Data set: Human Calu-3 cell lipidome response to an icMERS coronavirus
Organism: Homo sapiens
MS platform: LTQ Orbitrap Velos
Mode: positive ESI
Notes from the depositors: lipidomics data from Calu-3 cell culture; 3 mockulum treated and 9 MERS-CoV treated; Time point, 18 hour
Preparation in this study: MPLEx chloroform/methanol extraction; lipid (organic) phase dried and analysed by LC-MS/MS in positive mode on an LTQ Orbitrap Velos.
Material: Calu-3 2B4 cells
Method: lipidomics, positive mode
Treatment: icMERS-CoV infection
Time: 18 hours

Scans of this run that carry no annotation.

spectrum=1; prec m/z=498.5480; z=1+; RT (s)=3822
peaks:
268.3830/12.8
269.3918/16.7
297.4319/12.2
479.6714/100.0

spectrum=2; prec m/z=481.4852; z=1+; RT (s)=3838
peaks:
111.3021/1.4
125.3061/1.3
139.2548/1.1
149.2673/1.3
153.2878/1.1
266.3685/1.1
322.4487/1.1
388.5382/5.3
389.5450/1.4
390.5524/3.5
405.5760/3.1
406.5337/19.2
407.5235/3.6
408.5321/3.4
425.6974/19.2
426.5771/100.0
427.4345/18.5

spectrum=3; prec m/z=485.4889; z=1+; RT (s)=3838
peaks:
95.0849/36.9
135.0794/52.3
159.0811/53.5
177.0913/34.1
187.1118/86.3
221.1219/38.7
297.0989/37.4
411.2203/33.1
467.4237/100.0

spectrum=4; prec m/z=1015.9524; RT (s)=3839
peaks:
390.1286/9.9
429.3179/9.6
483.3582/8.0
496.6677/14.4
519.9508/13.4
520.6694/23.9
707.5580/17.4
708.5515/13.1
725.7714/11.0
766.0687/8.3
837.8040/17.4
854.1333/12.7
854.8396/11.5
927.9404/16.1
929.2155/9.1
931.4362/11.6
939.7689/7.9
941.7865/19.8
955.7764/74.9
956.6770/14.3
957.7193/25.2
969.8805/8.9
980.0362/22.8
984.1864/12.3
986.2382/9.6
994.8683/10.1
997.8652/100.0
998.9293/37.2

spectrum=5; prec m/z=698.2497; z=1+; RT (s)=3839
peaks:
147.0652/23.7
149.0444/37.6
167.0550/2.5
207.0316/33.4
209.0110/4.4
221.0837/100.0
225.0421/46.6
239.0943/20.6
266.9981/1.5
281.0501/45.8
285.0076/1.2
295.1022/26.6
299.0604/20.1
311.2933/1.5
312.2965/1.3
313.1123/1.8
341.0167/2.5
355.0687/8.3
359.0261/1.1
369.1209/8.8

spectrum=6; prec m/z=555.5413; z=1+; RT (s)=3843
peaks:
144.9699/1.9
157.9456/0.8
159.1004/0.7
173.0023/9.0
174.1019/0.8
187.1234/0.6
201.0458/29.0
202.0633/3.5
203.1449/0.8
217.1943/0.5
219.0648/2.4
243.1229/1.2
244.1084/1.7
423.3708/0.5
467.3230/0.6
495.3437/1.0
496.6553/0.5
497.4043/0.6
499.3960/0.7
519.5047/0.8
536.6420/0.7
537.4969/5.7
538.5602/3.9
547.0974/1.4
555.5392/100.0

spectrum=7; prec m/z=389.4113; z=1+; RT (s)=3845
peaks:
81.0417/13.1
95.0414/37.5
96.9954/30.7
109.0805/35.2
111.1126/28.1
113.1045/5.0
123.0322/28.3
125.0758/20.4
137.0866/20.9
139.1779/6.9
151.1698/20.5
153.1554/10.0
165.1716/13.1
179.1102/13.4
193.1129/9.6
207.1927/5.4
221.2029/5.5
277.2862/13.6
291.3444/10.8
292.3615/10.0
305.3383/14.6
315.0788/7.4
330.1622/8.0
331.1280/4.7
347.3800/8.7
371.3963/45.6
372.3391/19.1
389.4084/100.0

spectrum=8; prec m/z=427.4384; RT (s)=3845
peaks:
99.1218/9.5
127.0645/8.9
149.1306/9.2
158.0096/9.2
214.2317/8.1
243.8643/8.9
249.2798/10.1
295.1494/10.8
310.8125/10.2
312.9198/18.8
323.2585/9.7
356.0089/10.7
404.3113/9.6
414.0228/9.3
418.3200/62.9
418.8217/18.0
427.4430/100.0

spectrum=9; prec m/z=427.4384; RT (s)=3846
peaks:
201.0789/28.5
230.1675/39.2
243.2656/38.3
244.1747/62.7
245.2503/42.9
257.2837/31.5
258.2459/49.5
259.1747/42.0
269.1413/35.5
271.1880/27.9
272.2113/55.7
273.2029/49.8
286.3029/73.4
287.2502/65.7
300.3243/59.9
301.3547/68.8
314.2705/69.2
315.2658/100.0
328.3232/60.0
329.3005/77.8
342.3375/52.4
343.3293/74.5
356.3709/39.4
357.4327/55.8
371.4240/33.7
407.4262/58.8
409.2521/67.6
418.4805/54.9

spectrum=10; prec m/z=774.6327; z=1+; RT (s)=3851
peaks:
184.0341/100.0
185.0391/1.1
378.3020/1.3
379.2841/2.7
390.4010/1.4
393.3321/1.6
435.3459/1.1
510.4484/1.2
619.7707/1.1
633.6890/17.4
714.7401/1.5
731.5955/5.8
755.8090/2.4
756.7780/7.1
757.6674/1.5

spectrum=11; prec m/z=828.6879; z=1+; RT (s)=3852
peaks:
184.0298/69.4
184.9628/1.9
564.5380/1.3
687.7367/100.0
768.7467/1.9
769.7846/1.7
785.6792/1.1
810.8290/2.3
811.6955/1.3

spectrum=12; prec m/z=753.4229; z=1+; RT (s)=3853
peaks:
263.2778/1.3
265.2783/1.2
291.3198/1.2
339.9953/22.5
361.3834/35.2
379.3737/100.0
392.2922/1.3
734.6320/2.7
735.7300/7.5
736.4185/21.9

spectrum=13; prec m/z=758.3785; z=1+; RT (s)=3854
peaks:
95.0848/3.1
97.1004/2.8
147.0652/6.4
149.0445/8.1
184.0727/100.0
207.0318/2.9
221.0837/9.4
225.0422/3.8
281.0500/19.4
282.0494/2.8
299.0603/9.3
313.2735/2.6
322.3456/3.0
339.2882/42.4
340.2909/2.9
341.0164/12.8
344.9731/2.1
355.0681/7.1
359.0270/6.5
364.2604/3.9
367.3192/38.0
368.3199/2.4
392.2911/5.5
395.3503/23.0
415.0354/9.7
420.3211/5.9
423.4184/2.1
758.3811/59.0

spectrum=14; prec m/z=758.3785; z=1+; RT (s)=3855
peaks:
183.9525/23.3
280.9858/36.0
298.9700/4.4
339.2625/16.9
340.9641/8.8
355.0599/4.5
364.2330/52.1
367.3575/19.4
390.3195/3.5
392.2769/87.9
395.3295/16.6
415.0638/4.2
420.2974/100.0
429.0695/20.6
446.3895/6.3
503.0852/39.8
522.5978/7.3
617.5726/4.9
698.6351/8.3
699.6837/3.4
739.7664/11.4
740.6811/42.6
741.7259/3.5

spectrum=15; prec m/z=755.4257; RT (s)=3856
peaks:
139.1375/1.0
165.1339/1.3
167.1412/1.3
179.1877/1.2
237.2920/1.7
265.2914/1.5
266.1644/1.2
277.2916/1.8
339.9965/16.7
340.9666/11.7
341.9694/19.5
361.3545/36.3
362.3988/20.1
363.4121/25.8
378.1353/2.6
379.3336/100.0
380.3601/57.6
381.3589/67.7
631.6680/1.1
657.6655/1.1
695.5552/6.4
696.4856/3.9
697.6373/1.4
698.6098/2.3
711.6370/2.1
736.5282/6.6
737.6979/25.6
738.4130/52.3

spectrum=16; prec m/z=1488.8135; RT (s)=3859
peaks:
301.1035/17.5
442.3668/15.6
686.6428/20.0
724.8262/29.8
738.7678/28.6
771.6580/24.8
785.0422/13.6
796.5297/29.7
798.7174/13.4
841.7885/31.7
848.6309/20.4
863.7943/13.3
880.9451/9.0
896.4653/10.9
909.5009/46.6
949.9708/19.4
1166.2322/20.7
1188.9698/16.6
1294.5481/9.3
1313.0775/22.1
1320.1271/22.6
1326.8755/11.7
1358.3107/15.6
1359.0885/42.5
1362.9796/22.3
1414.3434/43.7
1461.4711/34.4
1471.1250/100.0

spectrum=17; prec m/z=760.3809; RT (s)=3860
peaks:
124.9994/1.3
184.0727/100.0
760.3832/16.6

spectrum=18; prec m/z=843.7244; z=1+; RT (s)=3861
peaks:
183.9715/100.0
185.0284/1.6
719.6612/1.8
758.4399/4.2
783.7185/4.5
784.6754/2.4
785.6824/1.0
824.9504/2.1
825.8126/15.9

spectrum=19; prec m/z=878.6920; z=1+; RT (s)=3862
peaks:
183.9359/100.0
184.8252/2.1
592.4995/3.9
695.7649/2.0
736.5294/1.4
737.6925/32.2
796.6940/2.0
817.7905/2.6
818.7142/5.3
819.6170/4.1
834.6564/1.1
859.8914/1.6
860.7286/2.3

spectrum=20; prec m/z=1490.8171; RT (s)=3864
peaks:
507.4236/46.0
732.4489/18.3
782.6065/28.6
819.6986/18.6
871.4103/47.7
873.6366/17.7
874.5322/67.0
880.5636/25.0
896.6689/26.6
899.7654/48.6
900.5835/75.1
910.5585/51.6
998.9843/25.9
1052.0647/28.0
1110.8104/30.3
1152.7239/28.8
1159.0497/18.3
1209.7305/29.0
1210.8267/51.3
1216.9934/32.8
1236.7487/52.7
1321.0613/31.9
1328.7378/22.4
1377.8590/22.4
1404.2588/21.8
1448.3505/31.2
1473.2596/100.0
1474.3481/30.1

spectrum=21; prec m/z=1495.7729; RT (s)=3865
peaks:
623.6822/26.3
665.1637/36.6
720.6050/28.5
756.7969/19.3
774.6628/32.4
818.6643/17.8
822.7129/37.6
847.6842/19.5
853.4243/26.4
893.5006/21.7
897.5817/22.3
935.7723/20.0
984.8130/31.0
1060.0986/26.9
1075.6814/16.6
1099.7682/16.1
1211.1207/50.0
1285.1249/56.8
1345.3103/27.6
1393.9547/42.1
1417.2515/38.2
1437.4690/32.2
1439.9843/33.9
1450.2273/16.4
1451.5413/26.7
1477.3674/72.7
1478.7748/100.0
1494.2334/25.0

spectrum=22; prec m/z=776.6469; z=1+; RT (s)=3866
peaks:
183.9889/100.0
184.9658/4.4
392.3218/2.4
538.5139/1.2
591.6392/1.4
634.6582/1.3
635.6918/3.7
652.7478/1.2
757.7574/1.0
758.7323/2.5

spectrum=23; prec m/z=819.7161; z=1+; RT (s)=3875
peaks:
183.9917/100.0
184.9951/28.7
186.0135/10.7
355.1328/3.7
356.1472/2.8
634.6393/1.8
745.8240/1.4
759.7736/4.6
760.6276/2.6
761.7690/1.1
801.7368/15.0

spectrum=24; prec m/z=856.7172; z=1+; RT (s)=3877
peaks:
183.9884/15.9
476.1403/1.9
573.2294/3.0
676.8959/13.1
694.9269/2.7
713.0404/1.9
713.8775/3.3
715.8444/19.7
733.8227/4.3
769.6078/14.2
770.6300/5.5
782.9671/2.2
791.7874/2.3
794.9292/3.0
796.8200/12.5
797.7004/32.7
798.7325/11.1
799.5218/3.2
813.6612/31.8
814.7761/3.5
821.0596/3.2
821.9168/2.3
826.7304/4.1
827.6745/2.0
837.0328/2.0
838.1259/5.1
838.7844/100.0
839.7666/9.9

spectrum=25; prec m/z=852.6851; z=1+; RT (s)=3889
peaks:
183.9706/32.4
425.4120/1.0
711.7208/100.0
792.6835/11.1
793.6768/27.5
809.7047/1.4
834.8287/1.8

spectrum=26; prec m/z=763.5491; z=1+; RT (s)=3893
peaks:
95.0849/2.0
97.1002/1.7
100.1114/21.3
101.1146/2.6
109.1007/1.7
121.1014/1.7
123.1167/1.6
124.9996/2.3
146.9812/7.7
184.0726/100.0
185.0764/21.7
186.0770/8.9
205.1927/1.7
223.2033/1.6
227.1997/3.4
269.2098/10.9
287.2209/5.9
323.2567/5.7
341.2668/3.0
369.3705/5.5
395.3114/2.0
423.4179/20.2
497.4258/1.7
552.3326/3.1
581.5312/1.8
608.3906/2.8
665.4536/2.6
745.5259/1.9

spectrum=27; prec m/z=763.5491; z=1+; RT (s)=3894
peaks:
183.9682/33.8
184.9646/7.6
185.9687/5.4
227.0771/6.4
323.3127/3.6
341.1758/5.5
395.1943/13.2
423.3990/100.0
437.5283/5.2
507.3215/5.7
578.5284/17.1
591.5953/4.0
617.5139/7.0
639.6791/11.9
663.7207/6.1
664.5681/16.7
665.6578/4.1
691.7487/5.3
702.0172/3.6
702.8136/6.3
703.6345/9.5
705.7766/3.5
707.5453/3.9
727.7773/3.3
744.7894/12.0
745.6299/26.4
746.7015/6.0
747.6408/3.1

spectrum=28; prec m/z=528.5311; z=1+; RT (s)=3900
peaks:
135.1144/3.6
203.0712/5.0
204.2315/5.9
284.3295/3.0
334.2589/3.2
340.1610/3.7
367.3380/3.6
371.3763/3.0
374.6860/5.4
387.3483/3.8
397.4106/4.9
402.4016/3.8
441.2968/6.7
454.0300/4.4
455.1293/4.0
465.4454/4.2
468.4682/5.0
469.2578/3.2
470.4716/5.7
472.5562/11.0
473.4910/3.0
484.5476/3.4
493.4428/11.5
510.4374/40.8
511.5049/72.3
512.3003/4.0
519.6072/9.5
528.5280/100.0

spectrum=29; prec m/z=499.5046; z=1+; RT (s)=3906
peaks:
91.9551/32.4
92.9330/31.2
105.0690/41.0
109.1008/40.8
126.0619/32.3
191.1758/31.1
244.1424/32.6
268.2974/40.8
269.3021/69.9
270.3061/41.7
275.9720/100.0
317.0015/57.1
356.9214/70.2
366.0213/61.5
367.2081/34.4
377.0991/31.7
388.8619/39.3
480.5388/93.9

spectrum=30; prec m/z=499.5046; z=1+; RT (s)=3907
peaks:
177.0718/7.3
219.1210/8.4
253.0742/7.3
269.1236/6.5
311.1447/9.5
317.0306/18.5
325.1586/12.1
366.2280/6.6
367.1874/24.1
369.2520/12.5
391.3159/7.5
411.3250/9.6
417.4031/7.4
425.3221/19.1
427.4369/15.0
437.3662/7.0
439.2980/29.8
440.4730/15.8
441.2216/15.9
442.0898/7.7
443.4255/11.2
453.3910/7.9
455.5247/6.7
457.3593/11.0
480.8233/35.7
481.4548/100.0
482.3331/50.9
491.0250/8.2
